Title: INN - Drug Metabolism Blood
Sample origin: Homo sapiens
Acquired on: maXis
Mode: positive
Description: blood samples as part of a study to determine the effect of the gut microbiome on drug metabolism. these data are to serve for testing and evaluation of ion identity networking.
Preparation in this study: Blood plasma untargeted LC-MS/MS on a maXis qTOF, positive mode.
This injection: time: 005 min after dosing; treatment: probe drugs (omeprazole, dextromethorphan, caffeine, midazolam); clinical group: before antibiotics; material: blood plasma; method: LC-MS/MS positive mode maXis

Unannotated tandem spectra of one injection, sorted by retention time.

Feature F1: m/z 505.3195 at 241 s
(505.3204,100)
(147.1061,15)
(185.1180,13)
(502.3111,10)
(131.0989,10)
(461.2506,10)
(205.1398,10)
(86.0965,9)
(360.9073,9)
(191.1762,9)
(333.2654,9)
(365.1005,9)
(384.9000,9)
(129.0904,9)
(101.0594,8)
(115.0732,8)
(371.0142,8)
(503.3146,8)

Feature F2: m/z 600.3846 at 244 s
(600.3762,100)
(103.0741,7)
(89.0580,6)
(493.2917,5)
(307.1761,5)
(598.2684,5)
(141.0892,4)
(177.1257,4)
(202.1165,4)
(147.1086,4)
(502.1819,4)
(117.0928,4)
(162.9036,4)
(101.0949,4)
(431.2663,4)
(505.2512,4)
(147.0679,3)
(275.1317,3)

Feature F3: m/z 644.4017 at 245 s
(644.4084,100)
(580.7006,17)
(147.1017,16)
(609.6492,15)
(538.0293,15)
(604.9536,12)
(547.7916,10)
(355.2368,10)
(344.1046,10)
(206.1503,10)
(231.1456,10)
(357.2396,10)
(529.2979,10)
(629.4123,10)
(391.4180,9)
(330.4118,8)
(605.3306,8)
(602.1906,8)

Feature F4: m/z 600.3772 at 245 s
(600.3766,100)
(147.1000,7)
(131.0747,5)
(191.1298,4)
(89.0601,4)
(598.3668,4)
(359.0984,4)
(416.9619,4)
(133.0880,4)
(194.0875,4)
(564.3174,4)
(183.1147,3)
(574.8036,3)
(453.7069,3)
(576.6561,3)
(348.2108,3)
(369.0422,3)
(80.9477,3)

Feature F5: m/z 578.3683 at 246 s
(578.3629,100)
(89.0573,8)
(347.2020,7)
(269.0881,7)
(424.8853,6)
(165.1143,6)
(440.3476,6)
(103.0747,6)
(133.0827,6)
(147.1080,5)
(307.1425,5)
(177.1263,5)
(441.1767,5)
(405.2352,5)
(333.2011,5)
(484.1268,5)
(510.7351,5)
(510.4335,5)

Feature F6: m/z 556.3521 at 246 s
(556.3540,100)
(89.0638,8)
(446.1190,8)
(495.0247,7)
(520.7315,7)
(103.0762,6)
(553.8449,6)
(165.1017,6)
(387.1705,6)
(344.1833,6)
(554.4106,6)
(390.2214,6)
(181.0802,5)
(214.1028,5)
(237.1690,5)
(319.2114,5)
(521.2830,5)
(90.9778,5)

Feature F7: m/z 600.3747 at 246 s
(600.3747,100)
(201.1342,18)
(133.0876,9)
(574.6739,9)
(500.8458,8)
(501.9604,8)
(316.7639,7)
(352.2299,7)
(304.7752,6)
(281.2562,6)
(557.1183,6)
(388.8313,6)
(177.1070,5)
(81.0677,5)
(249.1747,5)
(252.9124,5)
(475.4326,5)
(247.1582,5)

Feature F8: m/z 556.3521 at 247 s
(556.3466,100)
(133.0826,15)
(89.0590,13)
(103.0731,11)
(329.1989,9)
(494.4069,9)
(205.1474,9)
(227.1566,9)
(514.0134,9)
(183.1292,8)
(456.1898,8)
(297.1903,7)
(177.1125,7)
(521.4790,7)
(518.7367,7)
(289.1971,7)
(253.1417,7)
(431.2693,7)

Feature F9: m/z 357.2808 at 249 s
(357.2846,100)
(333.2155,14)
(223.1650,14)
(322.2623,13)
(293.2417,12)
(169.1232,11)
(230.1965,11)
(221.1565,10)
(277.2047,10)
(147.1146,10)
(252.0052,10)
(301.2197,10)
(237.8754,9)
(341.2410,9)
(80.9435,9)
(193.1223,8)
(259.1691,8)
(263.2039,8)

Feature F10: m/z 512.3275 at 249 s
(512.3259,100)
(202.1677,12)
(312.1611,12)
(133.0876,11)
(103.0782,11)
(468.2617,11)
(356.8344,11)
(445.9266,11)
(140.0845,10)
(510.3442,10)
(326.1813,9)
(450.8206,8)
(510.3242,7)
(249.1710,7)
(418.7874,7)
(507.2090,7)
(414.7716,7)
(368.8309,6)

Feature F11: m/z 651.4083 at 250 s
(651.4165,100)
(133.0952,20)
(162.0483,10)
(293.0166,10)
(614.1600,10)
(135.0992,9)
(148.1018,9)
(232.7307,9)
(476.2679,9)
(275.1887,8)
(453.7432,8)
(461.2774,8)
(288.0295,8)
(288.8481,8)
(473.3629,8)
(278.1900,8)
(147.1005,7)
(205.1514,7)

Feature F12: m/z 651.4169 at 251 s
(651.4163,100)
(437.3583,16)
(614.3915,13)
(133.0863,12)
(334.2225,12)
(88.0457,12)
(161.1211,11)
(377.0977,11)
(446.7105,11)
(296.1890,11)
(441.7576,11)
(464.6787,11)
(205.1519,10)
(234.1415,10)
(491.3193,10)
(614.1815,10)
(89.0587,10)
(589.0090,10)

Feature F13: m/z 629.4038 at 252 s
(406.8415,100)
(452.8287,92)
(457.2680,83)
(115.0737,79)
(369.0152,79)
(557.0919,79)
(103.0774,77)
(297.0174,77)
(191.1250,75)
(285.1146,75)
(498.0681,73)
(551.0635,73)
(220.9449,67)
(263.1596,67)
(384.9836,67)
(401.3018,67)
(89.0608,63)
(135.9684,63)

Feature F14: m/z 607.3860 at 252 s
(607.3849,100)
(177.1127,14)
(336.9243,13)
(161.1209,12)
(191.1232,11)
(503.1739,11)
(470.0208,11)
(542.0192,11)
(198.1614,10)
(267.1825,10)
(145.1036,10)
(439.0460,10)
(524.7290,9)
(571.2812,9)
(133.0863,9)
(571.0469,9)
(592.2490,9)
(87.0812,9)

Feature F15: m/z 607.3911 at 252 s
(607.3886,100)
(191.1267,19)
(133.0857,18)
(205.1469,10)
(521.0543,10)
(415.3233,8)
(367.0512,8)
(236.1509,8)
(340.2108,8)
(505.8592,7)
(540.0961,7)
(157.0853,7)
(465.2556,7)
(475.1574,7)
(147.1030,7)
(383.2356,6)
(175.0966,6)
(162.8787,6)

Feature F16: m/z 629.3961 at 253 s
(629.3892,100)
(610.3875,17)
(274.1768,16)
(322.1870,15)
(333.0983,14)
(497.3834,14)
(102.0539,12)
(285.9637,12)
(133.0864,12)
(282.1142,11)
(550.0750,11)
(563.3115,10)
(588.2762,10)
(586.9977,10)
(184.1203,10)
(312.8396,10)
(618.8624,10)
(87.0430,9)

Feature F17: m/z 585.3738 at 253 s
(585.3747,100)
(297.1215,24)
(583.2531,17)
(522.2473,16)
(300.1489,12)
(103.0766,12)
(275.1683,11)
(498.2040,10)
(115.9673,10)
(583.3543,10)
(249.1667,9)
(461.2828,9)
(549.8549,9)
(89.0594,9)
(428.0430,9)
(84.0920,8)
(131.0689,8)
(524.6790,8)

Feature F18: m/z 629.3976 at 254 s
(629.3934,100)
(577.1658,10)
(229.0947,9)
(329.1467,9)
(187.0973,8)
(292.9149,8)
(513.1425,8)
(601.6583,8)
(604.8722,8)
(615.3429,8)
(627.3112,8)
(260.1564,7)
(346.8146,6)
(328.8761,6)
(341.9748,6)
(415.8811,6)
(549.3295,6)
(571.2591,6)

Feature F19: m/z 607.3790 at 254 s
(607.3844,100)
(546.2500,19)
(198.1424,18)
(103.0741,17)
(417.7647,12)
(331.1033,12)
(605.2971,11)
(565.3699,11)
(90.0622,10)
(319.1889,10)
(161.1203,8)
(375.1557,8)
(426.2080,8)
(545.2645,8)
(591.1903,8)
(485.1998,7)
(596.3679,7)
(288.8499,7)

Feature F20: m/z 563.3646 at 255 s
(103.0760,100)
(147.1056,70)
(473.1866,66)
(459.5287,54)
(539.3360,53)
(392.9485,51)
(263.0058,50)
(449.2585,50)
(511.2160,50)
(165.0976,45)
(235.1673,43)
(86.0964,42)
(398.8607,42)
(179.1239,41)
(437.9231,41)
(501.1603,38)
(177.1120,37)
(561.8338,37)

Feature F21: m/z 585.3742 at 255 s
(585.3740,100)
(583.2437,22)
(297.1213,16)
(147.1007,16)
(241.1448,14)
(369.2262,14)
(239.1802,12)
(116.0807,12)
(583.8561,12)
(548.8552,10)
(504.2079,10)
(566.4548,10)
(583.1165,9)
(275.1722,9)
(293.1987,9)
(436.2712,9)
(452.8412,9)
(483.1788,9)

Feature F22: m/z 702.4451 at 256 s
(702.4500,100)
(644.0102,63)
(201.1407,15)
(694.2878,15)
(256.1831,14)
(683.4084,13)
(180.1042,13)
(574.9988,12)
(586.1427,11)
(89.0609,11)
(160.1029,11)
(226.1180,10)
(646.0195,10)
(376.8063,10)
(502.8848,10)
(117.9587,9)
(274.0890,9)
(671.9307,9)

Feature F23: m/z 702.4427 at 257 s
(702.4385,100)
(644.0120,73)
(609.3765,27)
(103.0739,16)
(279.0125,14)
(509.0433,14)
(671.4337,14)
(699.9639,14)
(667.1165,13)
(120.0781,13)
(148.9605,13)
(453.3021,13)
(643.3940,12)
(566.8799,12)
(698.4016,12)
(87.0450,12)
(197.1706,12)
(588.6912,12)

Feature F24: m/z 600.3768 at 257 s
(600.3773,100)
(177.1149,18)
(337.2646,16)
(415.2607,15)
(228.1214,14)
(291.1778,13)
(469.1021,12)
(87.0450,12)
(332.1369,12)
(485.3590,12)
(598.7022,12)
(348.2091,11)
(89.0556,11)
(499.6711,11)
(546.9285,10)
(597.8681,10)
(448.8491,9)
(464.9883,9)

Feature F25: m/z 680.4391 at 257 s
(224.1299,100)
(413.2881,69)
(133.0908,67)
(677.9630,58)
(236.9362,55)
(677.9042,55)
(91.9710,54)
(254.1304,49)
(677.4285,49)
(641.8118,48)
(571.6762,46)
(596.8749,46)
(378.8139,45)
(526.6602,43)
(570.8529,42)
(621.4501,42)
(191.1236,40)
(623.9947,39)

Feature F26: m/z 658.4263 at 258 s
(658.4183,100)
(586.9836,10)
(89.0590,9)
(656.4424,9)
(456.3306,9)
(479.1924,9)
(507.2275,8)
(140.0537,8)
(246.1472,8)
(325.0959,8)
(134.0893,8)
(176.1253,8)
(179.0753,7)
(647.8989,7)
(340.7122,7)
(419.2605,7)
(495.8486,7)
(498.1669,7)

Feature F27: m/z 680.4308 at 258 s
(680.4310,100)
(177.1114,17)
(297.1401,13)
(467.2551,13)
(547.2252,12)
(191.1270,12)
(353.9642,12)
(281.1672,12)
(287.1938,12)
(571.4057,12)
(504.3126,10)
(514.6639,10)
(331.1647,10)
(271.1262,10)
(99.9874,8)
(235.1599,8)
(89.0406,8)
(130.0527,8)

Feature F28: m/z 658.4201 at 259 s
(658.4196,100)
(158.0902,8)
(393.3124,8)
(210.1298,8)
(155.1026,8)
(620.8510,8)
(566.7479,7)
(285.2071,7)
(177.1127,7)
(147.1018,6)
(231.1435,6)
(89.0587,6)
(522.9306,6)
(131.0722,6)
(445.2881,6)
(607.0345,6)
(103.0753,6)
(597.7844,6)

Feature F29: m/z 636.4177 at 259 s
(636.4088,100)
(472.2721,11)
(143.0936,11)
(227.1303,11)
(340.2074,11)
(362.2400,11)
(589.2820,10)
(221.1320,10)
(346.0055,10)
(386.1571,10)
(483.8024,10)
(103.0720,9)
(165.0992,9)
(617.9537,9)
(618.1545,9)
(463.3484,9)
(220.1516,9)
(479.3250,9)

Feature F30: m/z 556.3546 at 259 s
(556.3522,100)
(554.3386,13)
(181.0912,12)
(281.9446,12)
(465.9309,10)
(101.0959,10)
(432.5124,9)
(136.0478,9)
(145.1208,8)
(302.9039,8)
(494.2439,8)
(159.1376,7)
(376.8805,7)
(393.8727,7)
(493.1897,7)
(433.2488,6)
(454.1451,6)
(517.7645,6)

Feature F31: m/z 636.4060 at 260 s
(636.4106,100)
(147.1047,24)
(133.0859,21)
(400.7120,17)
(505.3177,17)
(531.2207,15)
(499.0196,14)
(191.1318,13)
(576.6948,13)
(103.0763,13)
(129.1035,13)
(311.1816,12)
(490.2274,12)
(130.0898,11)
(467.8905,11)
(486.1860,11)
(580.0134,11)
(555.0778,11)

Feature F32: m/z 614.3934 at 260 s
(614.3872,100)
(370.8683,12)
(115.0714,12)
(444.7425,11)
(367.8395,11)
(440.2896,11)
(198.1415,10)
(265.0049,10)
(543.2451,9)
(297.2069,9)
(572.1552,9)
(302.2041,8)
(578.8609,8)
(593.0119,8)
(133.0833,8)
(299.1356,8)
(315.7764,8)
(551.7533,8)

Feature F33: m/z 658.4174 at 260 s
(658.4181,100)
(640.1882,13)
(524.6280,13)
(592.9665,12)
(89.0586,11)
(593.0095,10)
(655.3478,10)
(583.9770,9)
(635.3289,9)
(301.0131,9)
(616.0267,9)
(537.6606,8)
(500.6972,8)
(568.9885,8)
(219.1464,7)
(331.1255,7)
(145.1226,7)
(277.1991,7)

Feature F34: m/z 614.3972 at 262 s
(614.3945,100)
(136.0751,9)
(366.0355,9)
(187.1166,8)
(198.1348,8)
(611.9138,8)
(485.2449,8)
(89.0625,8)
(101.0944,8)
(131.0716,8)
(219.1632,8)
(578.0448,8)
(207.1124,8)
(161.1169,7)
(299.1438,7)
(408.8559,7)
(409.8581,7)
(565.8969,7)

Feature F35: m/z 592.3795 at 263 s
(592.3746,100)
(357.7837,13)
(233.0271,11)
(528.9014,11)
(296.1899,11)
(548.2295,10)
(176.1193,9)
(589.3587,9)
(129.0908,8)
(423.2079,8)
(489.3027,7)
(149.1319,7)
(408.7552,7)
(487.9462,7)
(513.4925,7)
(398.8438,6)
(539.2767,6)
(552.8297,6)

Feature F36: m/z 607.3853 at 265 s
(607.3815,100)
(364.6755,12)
(324.2010,12)
(209.1411,10)
(561.0590,10)
(599.2823,10)
(604.1372,10)
(560.1956,9)
(521.9843,9)
(604.9184,9)
(281.1861,9)
(362.2358,9)
(591.3801,9)
(220.9354,8)
(549.2633,8)
(389.3676,7)
(431.1599,7)
(296.9393,7)

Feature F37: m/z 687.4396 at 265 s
(687.4425,100)
(86.0947,13)
(542.8514,11)
(682.7954,11)
(614.2607,10)
(621.3911,10)
(205.1596,10)
(573.6868,10)
(587.8007,10)
(644.0857,10)
(447.7656,9)
(678.6202,9)
(325.2245,8)
(684.9277,8)
(613.3073,7)
(475.1495,7)
(547.7692,7)
(601.9905,7)

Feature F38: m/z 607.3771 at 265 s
(189.1557,100)
(80.9479,98)
(543.9167,98)
(180.1055,91)
(526.4628,88)
(529.7056,88)
(604.3141,86)
(429.3331,81)
(133.0851,76)
(371.2487,76)
(531.8777,74)
(218.8790,69)
(590.8852,69)
(553.0866,67)
(543.9843,64)
(147.0988,62)
(402.8223,62)
(566.2000,62)

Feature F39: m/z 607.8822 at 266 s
(607.8871,100)
(317.2088,28)
(252.1676,27)
(545.0420,27)
(277.9512,26)
(356.0828,25)
(523.0240,24)
(588.4328,24)
(186.1204,23)
(508.2416,23)
(223.0536,22)
(580.0115,22)
(535.3447,21)
(155.0585,21)
(167.1061,21)
(303.2110,20)
(577.3654,20)
(101.0966,19)

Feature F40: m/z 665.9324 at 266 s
(665.9280,100)
(622.0359,73)
(593.0904,44)
(635.3694,39)
(132.0957,38)
(107.0683,36)
(644.8707,32)
(630.8892,29)
(297.1589,28)
(487.2254,28)
(664.2841,28)
(662.5953,27)
(539.0705,26)
(662.9331,26)
(494.7770,25)
(519.9194,25)
(547.0977,25)
(595.6487,25)

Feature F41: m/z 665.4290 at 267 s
(665.4253,100)
(147.0981,22)
(622.0195,21)
(179.1136,16)
(570.9039,15)
(630.9167,13)
(623.0182,13)
(603.3553,13)
(83.0194,12)
(241.1355,12)
(242.1656,12)
(471.3246,11)
(353.2378,11)
(407.1975,11)
(601.1020,11)
(663.4514,11)
(238.1508,11)
(406.2698,11)

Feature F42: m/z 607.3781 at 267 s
(607.3853,100)
(161.1146,12)
(310.1821,11)
(155.0124,11)
(101.0937,10)
(538.1239,9)
(277.1279,9)
(445.8095,9)
(578.8704,9)
(465.1333,9)
(168.9367,8)
(431.0043,7)
(505.6958,7)
(588.3030,7)
(176.8978,7)
(309.9529,6)
(435.8350,6)
(560.9146,6)

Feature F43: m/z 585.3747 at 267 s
(585.3731,100)
(297.1196,21)
(583.2443,20)
(314.1362,13)
(501.5373,12)
(230.1523,11)
(359.2077,11)
(574.3422,11)
(142.9414,11)
(583.6536,11)
(553.3810,10)
(318.1703,10)
(346.7341,10)
(558.2147,9)
(138.0984,9)
(393.0302,9)
(548.8525,9)
(582.8684,9)

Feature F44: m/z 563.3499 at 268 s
(87.0796,100)
(89.0590,84)
(526.3507,65)
(343.8432,60)
(268.1820,59)
(244.1703,57)
(545.3071,52)
(520.2336,49)
(556.8501,49)
(274.9967,41)
(367.0594,41)
(422.2059,41)
(82.0283,38)
(381.8763,38)
(475.2402,38)
(425.7072,37)
(539.3420,37)
(337.2384,36)

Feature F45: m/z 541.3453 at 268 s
(541.3457,100)
(337.9643,15)
(187.1095,13)
(212.7653,13)
(269.1993,12)
(538.3070,12)
(406.3076,11)
(472.8027,10)
(520.3572,10)
(511.3051,9)
(237.1625,9)
(497.1152,8)
(296.0076,8)
(324.2561,8)
(477.9114,7)
(201.1651,7)
(349.3981,7)
(296.1895,6)

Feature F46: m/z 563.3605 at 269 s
(563.3600,100)
(525.2610,11)
(261.2097,11)
(235.0296,10)
(313.2303,10)
(516.1934,10)
(488.8780,10)
(131.1057,9)
(135.0857,9)
(346.7907,9)
(389.8362,9)
(101.0978,9)
(146.0946,9)
(124.0412,9)
(392.8204,9)
(323.2107,7)
(481.8804,7)
(329.1579,6)

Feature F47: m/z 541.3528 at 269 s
(541.3484,100)
(539.3394,17)
(502.1777,12)
(401.2811,10)
(89.0581,10)
(263.8289,10)
(457.8250,10)
(366.8358,10)
(136.0800,9)
(235.1533,9)
(378.1040,9)
(426.2231,8)
(213.1620,8)
(335.1507,8)
(343.1393,8)
(131.1047,8)
(297.1677,7)
(353.7872,7)

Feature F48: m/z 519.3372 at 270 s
(519.3294,100)
(189.1517,24)
(188.0338,14)
(460.9583,12)
(208.1471,11)
(264.1988,11)
(171.0323,11)
(343.2256,11)
(450.2057,10)
(517.3417,10)
(498.2924,10)
(464.9089,10)
(89.0589,10)
(301.1799,10)
(285.9611,9)
(479.2744,9)
(381.7301,8)
(177.1124,8)

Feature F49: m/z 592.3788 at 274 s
(592.3836,100)
(447.8546,16)
(589.3596,15)
(323.2077,12)
(547.9085,12)
(160.1365,12)
(147.1043,12)
(299.1443,12)
(590.2213,11)
(284.7630,10)
(263.1833,10)
(523.4951,10)
(578.1082,10)
(191.1293,9)
(494.7940,9)
(85.0625,9)
(550.9686,9)
(281.2540,8)

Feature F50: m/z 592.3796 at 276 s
(592.3824,100)
(186.1003,19)
(551.2452,14)
(143.1053,12)
(373.2501,12)
(164.1140,12)
(424.0291,12)
(479.2980,11)
(579.0193,11)
(385.9240,11)
(545.1136,11)
(133.0866,10)
(180.0973,10)
(263.0280,10)
(449.2329,10)
(517.7460,10)
(510.2838,10)
(590.3464,9)

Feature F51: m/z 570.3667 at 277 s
(570.3707,100)
(556.6669,11)
(337.2346,10)
(172.1081,10)
(260.1451,9)
(489.6966,9)
(171.1173,8)
(147.1008,8)
(203.9770,7)
(529.1354,7)
(145.0814,7)
(393.1859,7)
(483.3108,7)
(503.3749,7)
(548.2034,7)
(502.0775,6)
(261.1703,6)
(219.1581,6)

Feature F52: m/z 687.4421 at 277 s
(687.4410,100)
(412.2744,16)
(451.1424,14)
(145.1221,14)
(198.1430,11)
(428.6930,11)
(205.1555,9)
(369.2342,9)
(584.6365,9)
(685.4575,9)
(593.3479,8)
(188.1260,8)
(651.4141,8)
(661.0752,8)
(647.1651,8)
(488.1443,7)
(683.0378,7)
(497.0592,7)

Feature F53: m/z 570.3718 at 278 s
(570.3671,100)
(103.0768,15)
(340.8210,15)
(503.1160,15)
(143.0880,13)
(147.1035,13)
(456.1226,11)
(89.0622,10)
(295.8112,10)
(203.1629,10)
(135.0461,10)
(177.1106,10)
(514.4305,10)
(193.1317,10)
(345.2756,10)
(376.2437,10)
(191.1250,9)
(239.8887,9)

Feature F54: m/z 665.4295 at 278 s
(623.0271,100)
(259.0865,81)
(481.2089,80)
(458.0532,69)
(630.9313,61)
(662.9022,61)
(625.0303,58)
(383.8268,56)
(517.9271,54)
(387.8943,53)
(619.1084,53)
(584.1570,51)
(227.1213,47)
(351.9684,47)
(409.8206,47)
(663.4418,47)
(314.2243,46)
(379.7118,46)

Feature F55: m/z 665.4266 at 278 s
(665.4265,100)
(622.0258,25)
(266.1814,11)
(138.0121,9)
(189.1476,9)
(573.3965,8)
(302.0745,8)
(480.2155,8)
(221.1374,8)
(626.0779,7)
(663.3290,7)
(281.1806,7)
(623.0100,7)
(438.3082,7)
(184.8887,7)
(287.1354,7)
(482.7782,7)
(364.9342,6)

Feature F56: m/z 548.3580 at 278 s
(548.3579,100)
(546.8515,13)
(546.3657,13)
(238.1376,13)
(147.1039,12)
(299.2689,11)
(429.8050,10)
(336.8889,9)
(495.0160,8)
(159.1423,8)
(338.2337,7)
(284.1013,7)
(361.7068,7)
(221.1442,6)
(529.4819,6)
(344.8737,6)
(482.8162,6)
(129.0959,6)

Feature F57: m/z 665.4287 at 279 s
(665.4245,100)
(384.2704,12)
(243.1537,10)
(397.0905,8)
(216.1399,8)
(357.1411,8)
(628.4121,7)
(159.1298,7)
(130.0915,7)
(207.0481,7)
(135.0050,7)
(522.9722,6)
(581.1397,6)
(644.3143,6)
(329.1906,6)
(158.9625,6)
(87.0511,6)
(143.0795,6)

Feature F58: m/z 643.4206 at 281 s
(643.4191,100)
(308.2240,12)
(192.0990,11)
(433.7626,10)
(371.1567,10)
(88.0463,10)
(133.0848,9)
(235.1590,9)
(621.6970,9)
(215.0225,8)
(211.0873,8)
(492.0788,8)
(632.9314,8)
(307.1289,7)
(575.3297,7)
(641.3152,7)
(610.7186,6)
(391.1724,6)

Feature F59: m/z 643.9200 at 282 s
(643.9186,100)
(514.9476,21)
(592.6183,20)
(461.3013,19)
(605.5297,19)
(348.7054,19)
(87.0442,18)
(640.9420,18)
(350.8911,18)
(475.1595,18)
(589.4314,17)
(121.0132,17)
(642.3738,17)
(367.2691,16)
(578.1196,16)
(263.1994,15)
(353.2123,15)
(414.0253,14)

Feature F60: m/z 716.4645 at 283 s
(716.4609,100)
(713.9849,21)
(237.1637,15)
(679.5184,14)
(179.1185,14)
(674.8257,13)
(456.7290,13)
(117.0903,13)
(693.1532,13)
(124.0826,12)
(584.9742,12)
(655.6239,12)
(459.8053,11)
(499.9514,11)
(565.3463,11)
(286.2009,11)
(673.0053,11)
(295.2251,10)

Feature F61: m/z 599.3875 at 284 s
(599.3868,100)
(596.3844,14)
(313.1508,12)
(557.3439,10)
(89.0590,10)
(525.7101,10)
(193.1335,9)
(433.2915,9)
(339.2849,9)
(314.1774,9)
(427.3040,9)
(135.0013,9)
(578.9890,8)
(429.2224,8)
(203.1660,8)
(243.1113,8)
(278.8811,8)
(589.3999,8)

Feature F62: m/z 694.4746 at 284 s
(692.4416,100)
(157.0819,75)
(504.6862,68)
(282.9547,63)
(523.8676,63)
(692.9653,62)
(584.6868,59)
(654.0439,59)
(431.1699,57)
(461.3741,56)
(646.0812,53)
(115.1108,51)
(263.1793,51)
(174.9583,50)
(255.8638,49)
(551.3843,49)
(397.1330,46)
(101.0959,44)

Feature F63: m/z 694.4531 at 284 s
(694.4443,100)
(436.9340,17)
(622.4536,13)
(242.9285,12)
(133.0846,12)
(165.0955,10)
(228.0088,10)
(147.0956,10)
(304.9177,10)
(691.9719,10)
(236.0119,9)
(517.2872,9)
(535.8372,9)
(561.2579,9)
(609.2341,9)
(211.1518,8)
(243.1116,8)
(379.9247,8)

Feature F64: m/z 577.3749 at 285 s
(577.3784,100)
(244.1633,15)
(333.1213,15)
(454.0696,15)
(574.3406,15)
(136.0809,13)
(531.3112,13)
(164.0427,13)
(318.1454,13)
(506.6673,12)
(556.2067,12)
(398.7354,12)
(439.7836,11)
(503.3243,11)
(82.9441,11)
(357.1227,10)
(470.2299,10)
(303.8264,10)

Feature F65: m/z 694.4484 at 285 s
(694.4513,100)
(517.2836,15)
(474.9585,15)
(691.9515,15)
(291.2408,14)
(97.0664,12)
(628.7494,12)
(133.0883,11)
(272.8546,11)
(103.0719,11)
(662.4925,10)
(329.1963,9)
(542.3134,9)
(611.7717,9)
(257.0237,9)
(266.8295,9)
(537.8871,9)
(642.8780,9)

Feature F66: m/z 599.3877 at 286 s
(599.3860,100)
(133.0883,12)
(597.0441,10)
(80.9492,10)
(89.0635,10)
(130.9442,10)
(466.1966,10)
(578.0233,9)
(437.1497,9)
(271.1929,9)
(461.1053,9)
(530.7315,9)
(494.2621,8)
(597.3569,8)
(237.0919,8)
(597.6970,7)
(537.3248,7)
(565.3598,7)

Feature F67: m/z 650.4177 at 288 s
(650.4240,100)
(89.0573,19)
(647.9171,13)
(209.1287,12)
(130.0944,12)
(504.9977,11)
(97.0667,10)
(617.3524,10)
(339.2241,10)
(648.4518,10)
(87.0784,10)
(457.0256,10)
(467.3061,10)
(483.7976,10)
(216.1300,9)
(639.9145,9)
(295.1308,9)
(343.2176,9)

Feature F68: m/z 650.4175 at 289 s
(650.4199,100)
(302.0851,12)
(629.6306,11)
(420.9903,11)
(648.4237,11)
(241.0827,10)
(97.0662,9)
(604.0007,9)
(263.2350,9)
(607.6017,9)
(338.2376,9)
(369.1204,9)
(395.3110,9)
(365.7812,8)
(183.9282,8)
(343.0340,8)
(249.1721,7)
(523.1317,7)

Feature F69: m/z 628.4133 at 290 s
(628.4152,100)
(193.1235,17)
(145.1215,14)
(284.8198,14)
(157.1013,13)
(145.0847,13)
(316.9412,12)
(604.3562,12)
(312.2946,12)
(584.3215,12)
(625.9818,12)
(320.8629,11)
(431.2799,11)
(448.7285,11)
(323.2598,10)
(564.0802,10)
(584.7013,10)
(243.1219,9)

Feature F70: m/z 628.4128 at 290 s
(628.4058,100)
(103.0729,12)
(620.3881,10)
(626.8813,10)
(625.0363,10)
(109.0764,9)
(145.1207,9)
(304.1867,9)
(554.8885,9)
(135.0051,8)
(194.9345,8)
(600.6583,8)
(137.0125,7)
(115.0999,7)
(321.2467,7)
(437.0133,6)
(223.1003,6)
(505.9931,6)

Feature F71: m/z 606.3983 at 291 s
(606.3937,100)
(143.1098,16)
(563.0717,16)
(565.3115,16)
(324.0978,15)
(491.9684,14)
(299.1017,12)
(546.4658,12)
(577.3411,11)
(582.6606,11)
(421.3194,11)
(142.9407,10)
(589.2181,10)
(526.7044,10)
(281.7842,9)
(437.3350,9)
(589.9960,9)
(441.6926,9)

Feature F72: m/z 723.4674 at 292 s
(723.4686,100)
(103.0789,22)
(87.0417,13)
(369.2386,13)
(661.4761,13)
(539.3143,12)
(621.4022,11)
(721.9343,11)
(425.1912,11)
(383.2619,10)
(174.9561,10)
(605.2173,10)
(721.0030,9)
(104.0780,9)
(235.1565,9)
(537.3711,9)
(546.6302,9)
(525.5933,9)

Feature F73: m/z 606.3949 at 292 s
(606.3948,100)
(603.4281,16)
(574.8872,15)
(393.3605,12)
(461.2916,11)
(129.0932,11)
(342.2010,11)
(215.0375,10)
(315.1947,9)
(562.4366,9)
(335.8140,8)
(374.2285,8)
(235.1625,8)
(213.1085,8)
(460.3864,7)
(203.1652,7)
(155.0067,7)
(230.1560,7)

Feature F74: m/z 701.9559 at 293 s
(701.9597,100)
(147.0983,23)
(184.0792,18)
(644.0163,16)
(161.1032,15)
(319.1974,15)
(698.9822,15)
(101.0972,14)
(288.1935,13)
(520.2081,13)
(525.1613,13)
(171.1402,12)
(602.9959,12)
(627.3333,12)
(526.8141,12)
(646.7405,12)
(452.2509,11)
(328.8533,11)
